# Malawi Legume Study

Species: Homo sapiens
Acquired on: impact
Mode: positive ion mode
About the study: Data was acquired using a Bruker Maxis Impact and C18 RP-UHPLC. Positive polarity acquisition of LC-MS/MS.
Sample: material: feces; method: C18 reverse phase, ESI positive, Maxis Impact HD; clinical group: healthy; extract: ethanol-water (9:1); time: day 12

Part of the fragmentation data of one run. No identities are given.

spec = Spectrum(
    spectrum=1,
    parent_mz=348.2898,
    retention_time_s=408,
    mz=np.array([183.054, 184.074, 192.111, 210.990, 226.084, 227.091, 262.952, 288.199, 290.172, 303.185, 322.176, 346.222, 348.290]),
    intensity=np.array([28, 38, 39, 39, 26, 33, 59, 39, 33, 96, 29, 31, 999])
)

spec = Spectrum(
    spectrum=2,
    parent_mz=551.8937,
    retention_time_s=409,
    mz=np.array([99.083, 110.073, 117.094, 132.992, 157.069, 171.121, 186.123, 187.109, 204.930, 219.102, 235.911, 240.889, 242.278, 244.174, 245.120, 251.175, 320.038, 331.223, 337.103, 444.259, 517.247, 520.267]),
    intensity=np.array([999, 942, 742, 799, 771, 828, 799, 913, 714, 685, 685, 571, 714, 771, 714, 685, 628, 657, 714, 970, 571, 685])
)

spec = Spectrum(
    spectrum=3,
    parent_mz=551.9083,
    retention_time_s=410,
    mz=np.array([124.938, 158.076, 175.133, 186.131, 188.123, 189.080, 215.150, 216.912, 234.832, 313.281, 336.855, 344.311, 352.106, 367.868, 382.218, 392.697, 402.041, 474.294, 476.260, 501.171, 548.868, 549.311]),
    intensity=np.array([615, 641, 615, 615, 717, 615, 589, 769, 692, 743, 615, 666, 948, 615, 666, 717, 948, 589, 666, 692, 641, 999])
)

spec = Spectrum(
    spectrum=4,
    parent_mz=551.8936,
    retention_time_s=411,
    mz=np.array([103.076, 116.034, 117.103, 121.989, 149.922, 175.136, 193.154, 206.953, 251.033, 273.193, 299.182, 347.180, 389.206, 395.289, 397.194, 428.102, 451.860, 461.266, 492.397, 493.486, 498.300, 511.023]),
    intensity=np.array([436, 509, 472, 381, 599, 999, 472, 454, 436, 618, 472, 672, 418, 545, 418, 381, 636, 381, 381, 381, 418, 599])
)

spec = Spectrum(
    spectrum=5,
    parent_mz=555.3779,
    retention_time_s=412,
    mz=np.array([106.055, 148.123, 184.998, 215.044, 234.186, 259.124, 303.159, 347.176, 369.335, 406.218, 415.300, 440.889, 477.178, 478.828, 483.269, 507.026, 521.558, 531.892, 534.418, 552.905, 553.536, 555.376]),
    intensity=np.array([227, 299, 196, 247, 227, 319, 258, 268, 340, 206, 288, 227, 268, 268, 247, 288, 278, 227, 299, 319, 216, 999])
)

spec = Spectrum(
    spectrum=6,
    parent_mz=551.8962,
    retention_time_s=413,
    mz=np.array([117.091, 157.092, 175.130, 186.127, 241.919, 244.057, 283.285, 324.832, 347.966, 350.718, 368.872, 371.250, 447.369, 481.856, 489.325, 509.269, 510.276, 515.309, 534.354, 545.356, 549.301, 549.481]),
    intensity=np.array([842, 627, 509, 999, 490, 450, 607, 548, 470, 509, 490, 764, 509, 450, 548, 470, 588, 509, 725, 450, 881, 470])
)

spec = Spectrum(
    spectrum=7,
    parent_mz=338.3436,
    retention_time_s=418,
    mz=np.array([97.069, 123.115, 125.130, 132.960, 136.116, 137.130, 142.120, 159.009, 193.051, 198.187, 205.129, 211.071, 239.002, 261.963, 276.139, 296.013, 303.239, 321.313, 338.346]),
    intensity=np.array([97, 70, 167, 113, 89, 117, 109, 70, 78, 117, 78, 105, 105, 74, 78, 113, 70, 202, 999])
)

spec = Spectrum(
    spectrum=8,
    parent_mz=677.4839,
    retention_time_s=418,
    mz=np.array([180.183, 184.076, 254.039, 299.050, 305.002, 313.292, 326.313, 343.037, 360.164, 378.349, 502.318, 536.545, 537.502, 538.446, 538.524, 539.527, 636.013, 644.406, 650.657, 652.056, 654.171, 677.482]),
    intensity=np.array([91, 160, 82, 72, 107, 88, 85, 113, 75, 104, 88, 226, 101, 75, 553, 141, 129, 72, 72, 72, 72, 999])
)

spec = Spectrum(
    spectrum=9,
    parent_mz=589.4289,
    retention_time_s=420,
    mz=np.array([140.067, 164.006, 184.077, 210.122, 252.261, 292.079, 301.129, 315.159, 335.206, 343.173, 344.168, 365.276, 371.226, 416.317, 451.213, 465.239, 512.942, 550.458, 571.303, 586.883, 587.338, 589.432]),
    intensity=np.array([37, 27, 44, 27, 33, 31, 48, 30, 60, 150, 63, 31, 33, 38, 34, 38, 29, 48, 29, 29, 29, 999])
)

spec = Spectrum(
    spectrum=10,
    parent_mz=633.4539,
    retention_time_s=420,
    mz=np.array([101.072, 158.999, 202.063, 226.957, 241.979, 274.093, 280.991, 292.107, 305.224, 311.140, 315.128, 333.100, 337.116, 338.096, 377.295, 400.912, 400.940, 409.117, 515.189, 544.314, 562.121, 633.455]),
    intensity=np.array([86, 70, 67, 77, 77, 104, 61, 64, 64, 77, 70, 64, 208, 95, 104, 92, 98, 67, 77, 98, 98, 999])
)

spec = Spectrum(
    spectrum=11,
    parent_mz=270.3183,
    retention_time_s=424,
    mz=np.array([82.940, 85.101, 153.056, 234.937, 270.317]),
    intensity=np.array([30, 49, 18, 15, 999])
)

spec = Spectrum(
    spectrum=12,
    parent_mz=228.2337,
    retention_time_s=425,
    mz=np.array([83.087, 90.979, 119.975, 126.136, 131.000, 141.999, 153.955, 153.994, 158.965, 168.984, 177.019, 187.940, 193.122, 207.136, 228.236]),
    intensity=np.array([101, 73, 68, 76, 62, 90, 68, 59, 56, 51, 56, 59, 59, 62, 999])
)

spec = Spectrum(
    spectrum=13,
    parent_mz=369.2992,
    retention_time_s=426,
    mz=np.array([91.055, 121.104, 128.954, 131.051, 133.064, 135.076, 139.150, 147.108, 151.080, 184.076, 236.889, 241.175, 272.951, 281.030, 312.966, 367.195, 369.297]),
    intensity=np.array([57, 57, 75, 78, 42, 83, 83, 70, 65, 49, 52, 96, 62, 52, 52, 44, 999])
)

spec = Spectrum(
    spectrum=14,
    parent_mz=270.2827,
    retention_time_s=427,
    mz=np.array([148.092, 166.077, 166.127, 218.029, 228.234, 270.283]),
    intensity=np.array([131, 154, 123, 169, 215, 999])
)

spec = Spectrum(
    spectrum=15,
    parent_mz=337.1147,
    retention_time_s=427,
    mz=np.array([81.070, 87.044, 89.062, 141.138, 169.076, 171.073, 221.085, 251.129, 254.194, 278.989, 292.258, 295.189, 319.193]),
    intensity=np.array([617, 559, 470, 588, 823, 617, 676, 588, 882, 588, 999, 500, 500])
)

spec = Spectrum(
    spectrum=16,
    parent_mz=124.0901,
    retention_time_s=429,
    mz=np.array([107.062, 122.023, 124.087]),
    intensity=np.array([60, 45, 999])
)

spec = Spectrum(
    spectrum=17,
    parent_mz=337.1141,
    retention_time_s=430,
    mz=np.array([95.085, 109.105, 119.086, 184.074, 214.104, 241.251, 288.883, 290.891, 315.032, 335.254]),
    intensity=np.array([999, 740, 666, 851, 999, 888, 703, 629, 703, 740])
)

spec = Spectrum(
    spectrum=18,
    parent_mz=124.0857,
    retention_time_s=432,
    mz=np.array([83.062, 84.046, 84.960, 124.087]),
    intensity=np.array([81, 35, 29, 999])
)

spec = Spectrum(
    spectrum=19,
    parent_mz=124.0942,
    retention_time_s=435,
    mz=np.array([123.058, 123.093, 124.012, 124.088]),
    intensity=np.array([62, 142, 37, 999])
)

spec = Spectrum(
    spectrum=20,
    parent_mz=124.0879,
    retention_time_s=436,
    mz=np.array([83.062, 124.087]),
    intensity=np.array([46, 999])
)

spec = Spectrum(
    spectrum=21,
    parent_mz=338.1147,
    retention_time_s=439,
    mz=np.array([168.100, 174.013, 189.009, 194.941, 219.113, 226.905, 231.952, 268.115, 338.112]),
    intensity=np.array([215, 146, 223, 200, 123, 161, 123, 131, 999])
)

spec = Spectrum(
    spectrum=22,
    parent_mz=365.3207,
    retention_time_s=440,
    mz=np.array([83.016, 97.100, 156.079, 184.080, 201.128, 248.134, 264.273, 301.156, 304.893, 306.125, 307.307, 307.346, 308.324, 332.250, 334.262, 338.142, 347.302, 349.065, 360.980, 363.230, 363.341, 365.319]),
    intensity=np.array([82, 152, 119, 68, 76, 99, 82, 51, 68, 54, 51, 135, 51, 59, 65, 62, 121, 56, 82, 45, 54, 999])
)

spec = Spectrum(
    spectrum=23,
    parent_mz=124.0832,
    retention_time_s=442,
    mz=np.array([83.066, 97.068]),
    intensity=np.array([777, 999])
)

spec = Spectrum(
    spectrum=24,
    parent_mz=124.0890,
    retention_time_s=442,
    mz=np.array([83.062, 84.057, 124.088]),
    intensity=np.array([109, 26, 999])
)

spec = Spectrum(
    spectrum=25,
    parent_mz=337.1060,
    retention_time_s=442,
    mz=np.array([86.063, 97.078, 97.103, 111.004, 135.115, 141.989, 152.071, 214.849, 308.894, 317.228, 320.885, 337.109]),
    intensity=np.array([57, 55, 49, 34, 51, 30, 34, 30, 36, 30, 38, 999])
)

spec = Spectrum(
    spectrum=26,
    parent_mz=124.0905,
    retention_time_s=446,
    mz=np.array([83.061, 124.088]),
    intensity=np.array([40, 999])
)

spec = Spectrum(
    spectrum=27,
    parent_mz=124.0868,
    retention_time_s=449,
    mz=np.array([83.064, 124.089]),
    intensity=np.array([54, 999])
)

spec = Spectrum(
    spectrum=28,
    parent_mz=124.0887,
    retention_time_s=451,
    mz=np.array([123.073, 123.094, 124.052, 124.087]),
    intensity=np.array([19, 146, 23, 999])
)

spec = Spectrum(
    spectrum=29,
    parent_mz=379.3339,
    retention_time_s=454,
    mz=np.array([132.072, 135.092, 137.071, 169.096, 176.935, 184.076, 187.050, 211.095, 216.844, 228.979, 229.036, 243.148, 287.114, 308.120, 321.803, 341.175, 358.097, 360.304, 361.312, 362.328, 363.233, 379.334]),
    intensity=np.array([52, 54, 79, 63, 42, 42, 48, 44, 50, 48, 54, 50, 67, 46, 54, 56, 42, 71, 96, 88, 63, 999])
)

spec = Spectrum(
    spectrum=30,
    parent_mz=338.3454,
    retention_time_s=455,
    mz=np.array([85.026, 109.103, 129.127, 135.007, 153.128, 177.100, 200.084, 211.097, 276.206, 280.092, 295.178, 305.209, 321.312, 338.345]),
    intensity=np.array([225, 300, 237, 325, 325, 275, 262, 250, 325, 200, 262, 300, 549, 999])
)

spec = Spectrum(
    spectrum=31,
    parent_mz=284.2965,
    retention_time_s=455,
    mz=np.array([85.101, 90.980, 95.086, 101.079, 111.118, 116.111, 125.093, 141.133, 168.036, 192.968, 205.123, 206.066, 216.121, 225.943, 227.200, 265.118, 279.911, 281.857, 284.298]),
    intensity=np.array([68, 38, 32, 36, 40, 38, 46, 70, 44, 56, 48, 48, 50, 40, 32, 48, 44, 38, 999])
)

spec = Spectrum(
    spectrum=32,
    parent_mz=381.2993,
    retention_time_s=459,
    mz=np.array([109.103, 119.089, 184.077, 190.138, 214.046, 239.150, 243.077, 247.061, 247.102, 249.085, 267.119, 318.728, 336.924, 349.309, 357.195, 361.333, 363.320, 365.328, 379.180, 379.208, 379.338, 381.301]),
    intensity=np.array([120, 46, 46, 46, 51, 38, 38, 43, 54, 43, 44, 43, 26, 38, 26, 74, 33, 43, 34, 59, 64, 999])
)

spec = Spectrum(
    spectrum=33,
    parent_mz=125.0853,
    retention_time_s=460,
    mz=np.array([99.866, 102.958, 125.084]),
    intensity=np.array([75, 75, 999])
)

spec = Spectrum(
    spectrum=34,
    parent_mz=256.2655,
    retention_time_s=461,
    mz=np.array([83.049, 83.087, 140.900, 165.158, 167.147, 169.100, 238.253, 240.267, 245.918, 256.267]),
    intensity=np.array([61, 129, 38, 61, 42, 49, 63, 40, 73, 999])
)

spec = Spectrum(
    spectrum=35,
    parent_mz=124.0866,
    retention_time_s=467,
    mz=np.array([123.091, 124.087, 124.541]),
    intensity=np.array([122, 999, 16])
)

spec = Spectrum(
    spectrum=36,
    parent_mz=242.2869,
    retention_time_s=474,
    mz=np.array([85.100, 111.118, 165.167, 175.942, 177.127, 184.891, 205.196, 220.874, 242.286]),
    intensity=np.array([69, 63, 103, 53, 60, 50, 94, 75, 999])
)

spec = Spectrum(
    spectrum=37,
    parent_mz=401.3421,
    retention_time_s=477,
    mz=np.array([83.084, 137.034, 144.940, 151.149, 170.891, 175.142, 187.150, 193.122, 217.161, 217.207, 226.120, 257.184, 268.306, 335.161, 341.204, 345.002, 361.300, 383.320, 399.251, 399.308, 399.350, 401.347]),
    intensity=np.array([75, 54, 92, 86, 63, 66, 78, 66, 66, 63, 54, 60, 98, 107, 66, 69, 72, 95, 191, 167, 57, 999])
)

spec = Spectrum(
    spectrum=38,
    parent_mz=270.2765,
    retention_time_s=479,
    mz=np.array([84.081, 156.018, 190.059, 198.183, 254.137, 270.280]),
    intensity=np.array([102, 51, 53, 75, 56, 999])
)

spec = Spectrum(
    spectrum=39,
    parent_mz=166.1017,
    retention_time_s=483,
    mz=np.array([120.079, 120.981, 123.089, 124.087, 125.070, 137.108, 148.067]),
    intensity=np.array([206, 113, 107, 999, 147, 127, 147])
)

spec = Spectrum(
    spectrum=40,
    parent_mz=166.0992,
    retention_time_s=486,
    mz=np.array([109.074, 115.964, 120.008, 120.962, 124.088, 125.083, 149.071, 151.019, 160.984, 166.097]),
    intensity=np.array([71, 54, 102, 133, 809, 161, 96, 99, 48, 999])
)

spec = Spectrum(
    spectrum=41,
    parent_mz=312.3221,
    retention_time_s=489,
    mz=np.array([89.041, 90.980, 105.066, 155.088, 171.104, 184.892, 187.109, 196.088, 197.079, 207.930, 213.126, 253.137, 254.103, 267.142, 270.284, 272.136, 288.112, 294.218, 310.133, 312.325]),
    intensity=np.array([78, 112, 61, 61, 85, 180, 91, 78, 78, 75, 71, 81, 81, 54, 85, 81, 61, 54, 61, 999])
)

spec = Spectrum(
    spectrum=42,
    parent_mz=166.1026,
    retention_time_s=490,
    mz=np.array([120.083, 124.088, 125.071, 131.061]),
    intensity=np.array([129, 999, 266, 159])
)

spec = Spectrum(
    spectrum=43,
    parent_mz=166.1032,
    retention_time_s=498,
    mz=np.array([82.031, 117.956, 124.088, 125.082, 126.061, 136.888, 148.087, 150.990, 151.011, 151.072]),
    intensity=np.array([76, 51, 999, 250, 92, 59, 125, 61, 48, 56])
)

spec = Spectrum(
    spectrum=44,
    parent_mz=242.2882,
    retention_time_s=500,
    mz=np.array([80.948, 177.163, 197.996, 201.127, 214.070, 218.884, 223.214]),
    intensity=np.array([709, 999, 870, 516, 580, 580, 676])
)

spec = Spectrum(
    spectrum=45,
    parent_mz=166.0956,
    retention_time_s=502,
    mz=np.array([84.046, 107.057, 109.854, 124.039, 124.088, 125.087, 131.110, 135.087, 148.081, 150.039, 150.064, 166.099]),
    intensity=np.array([45, 112, 50, 55, 999, 171, 52, 78, 93, 57, 59, 949])
)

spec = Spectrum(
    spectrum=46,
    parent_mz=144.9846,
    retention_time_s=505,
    mz=np.array([104.047, 118.971, 121.945, 121.966, 123.961, 131.965, 144.981]),
    intensity=np.array([119, 56, 103, 999, 104, 51, 234])
)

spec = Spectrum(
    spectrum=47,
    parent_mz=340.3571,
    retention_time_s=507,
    mz=np.array([80.946, 130.119, 135.001, 158.087, 169.011, 170.186, 199.094, 202.044, 202.085, 203.937, 212.981, 242.798, 262.262, 270.312, 276.811, 281.000, 285.077, 296.189, 321.327, 338.108, 338.342, 340.361]),
    intensity=np.array([28, 30, 29, 28, 20, 28, 29, 25, 24, 47, 35, 30, 35, 22, 46, 23, 36, 20, 23, 23, 177, 999])
)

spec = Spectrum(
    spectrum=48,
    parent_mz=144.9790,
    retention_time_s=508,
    mz=np.array([85.040, 104.047, 121.966, 123.961, 131.961, 133.959, 144.981]),
    intensity=np.array([101, 43, 999, 101, 124, 67, 248])
)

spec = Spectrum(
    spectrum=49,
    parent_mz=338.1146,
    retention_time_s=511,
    mz=np.array([83.089, 109.101, 113.093, 117.095, 123.119, 125.096, 151.985, 156.140, 161.106, 168.043, 169.031, 184.170, 184.893, 214.110, 321.325, 322.307, 336.148]),
    intensity=np.array([999, 860, 860, 472, 666, 500, 916, 721, 832, 694, 666, 583, 500, 527, 555, 527, 638])
)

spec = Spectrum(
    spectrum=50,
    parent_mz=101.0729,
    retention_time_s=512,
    mz=np.array([100.077, 101.072]),
    intensity=np.array([48, 999])
)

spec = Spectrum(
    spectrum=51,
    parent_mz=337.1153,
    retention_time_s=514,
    mz=np.array([97.069, 142.123, 152.016, 169.034, 170.155, 197.183, 209.114, 214.862, 219.876, 220.092, 238.856, 239.226, 268.129, 276.130, 298.132, 335.246]),
    intensity=np.array([641, 846, 487, 615, 897, 461, 999, 538, 641, 871, 717, 589, 461, 538, 436, 973])
)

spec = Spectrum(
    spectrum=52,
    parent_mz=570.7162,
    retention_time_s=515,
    mz=np.array([81.030, 90.976, 175.134, 185.022, 186.124, 190.907, 232.876, 233.031, 275.874, 279.243, 282.271, 291.226, 308.986, 352.216, 354.814, 373.257, 473.015, 555.506, 565.088, 566.053, 567.542, 568.574]),
    intensity=np.array([229, 222, 333, 180, 715, 222, 208, 180, 174, 250, 291, 201, 180, 236, 257, 229, 201, 277, 312, 250, 194, 999])
)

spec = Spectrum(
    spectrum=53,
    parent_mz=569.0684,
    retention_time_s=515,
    mz=np.array([81.032, 117.096, 140.069, 170.980, 175.133, 184.887, 215.143, 236.990, 254.876, 275.971, 279.227, 282.285, 287.010, 300.291, 327.105, 496.844, 527.067, 562.142, 566.538, 566.608, 567.354, 569.065]),
    intensity=np.array([364, 670, 400, 388, 517, 717, 670, 294, 376, 306, 353, 788, 306, 999, 306, 400, 317, 329, 306, 353, 388, 376])
)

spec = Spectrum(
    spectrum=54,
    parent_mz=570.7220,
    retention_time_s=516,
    mz=np.array([81.030, 87.048, 90.980, 101.096, 117.095, 161.087, 175.134, 186.123, 200.953, 233.170, 273.188, 282.273, 284.290, 287.189, 291.201, 300.284, 302.709, 371.239, 482.769, 511.224, 568.566, 570.721]),
    intensity=np.array([43, 73, 41, 56, 36, 47, 94, 82, 42, 37, 61, 38, 35, 37, 38, 54, 33, 85, 35, 36, 181, 999])
)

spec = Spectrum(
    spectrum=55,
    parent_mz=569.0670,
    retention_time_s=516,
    mz=np.array([117.076, 157.098, 158.968, 175.132, 186.126, 193.032, 215.146, 237.066, 264.272, 265.275, 282.277, 283.285, 284.812, 284.868, 311.300, 313.188, 318.996, 343.214, 371.231, 493.394, 515.750, 525.367]),
    intensity=np.array([356, 494, 448, 666, 999, 379, 609, 344, 344, 368, 677, 344, 758, 448, 540, 540, 436, 368, 344, 356, 459, 344])
)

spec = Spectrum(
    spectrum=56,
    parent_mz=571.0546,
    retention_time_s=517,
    mz=np.array([81.031, 117.088, 175.132, 182.130, 185.110, 186.122, 200.958, 215.146, 228.820, 238.000, 255.153, 273.183, 286.247, 293.266, 300.288, 314.292, 495.595, 496.847, 568.570, 569.373, 569.517, 571.054]),
    intensity=np.array([103, 67, 29, 35, 30, 31, 30, 65, 34, 34, 29, 30, 32, 33, 43, 30, 45, 28, 74, 31, 31, 999])
)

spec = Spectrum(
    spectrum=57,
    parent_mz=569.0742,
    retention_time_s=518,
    mz=np.array([109.096, 186.121, 198.125, 215.147, 226.959, 247.812, 260.190, 282.280, 289.147, 300.304, 311.284, 329.329, 342.771, 344.775, 346.774, 352.798, 424.727, 529.346, 566.632, 567.286]),
    intensity=np.array([380, 999, 436, 591, 394, 492, 450, 872, 394, 380, 394, 380, 450, 464, 394, 957, 535, 520, 591, 479])
)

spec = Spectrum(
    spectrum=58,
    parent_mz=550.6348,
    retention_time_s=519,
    mz=np.array([80.947, 108.089, 117.088, 135.104, 137.052, 162.897, 170.923, 184.173, 184.885, 234.180, 241.118, 280.124, 291.214, 298.351, 299.353, 304.268, 326.984, 346.779, 373.198, 465.249, 505.850, 550.629]),
    intensity=np.array([28, 20, 18, 18, 34, 26, 18, 16, 31, 27, 18, 16, 17, 126, 23, 19, 17, 18, 18, 17, 20, 999])
)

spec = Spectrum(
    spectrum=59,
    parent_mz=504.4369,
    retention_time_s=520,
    mz=np.array([80.949, 107.967, 125.081, 162.905, 166.093, 169.038, 170.969, 177.162, 182.899, 184.888, 252.873, 320.874, 332.945, 335.221, 359.169, 360.821, 434.989, 438.986, 455.154, 465.373, 493.816, 502.349]),
    intensity=np.array([508, 368, 421, 386, 386, 701, 403, 386, 666, 964, 368, 473, 491, 421, 403, 403, 421, 473, 491, 999, 386, 456])
)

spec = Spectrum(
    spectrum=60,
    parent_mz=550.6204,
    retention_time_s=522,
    mz=np.array([117.085, 133.086, 134.912, 158.968, 175.142, 190.902, 233.174, 264.242, 264.272, 282.274, 283.282, 298.271, 298.351, 299.317, 299.351, 365.003, 385.173, 480.429, 503.326, 518.494, 548.613, 550.628]),
    intensity=np.array([43, 18, 17, 17, 31, 54, 17, 16, 35, 22, 18, 17, 114, 29, 21, 17, 17, 17, 17, 19, 19, 999])
)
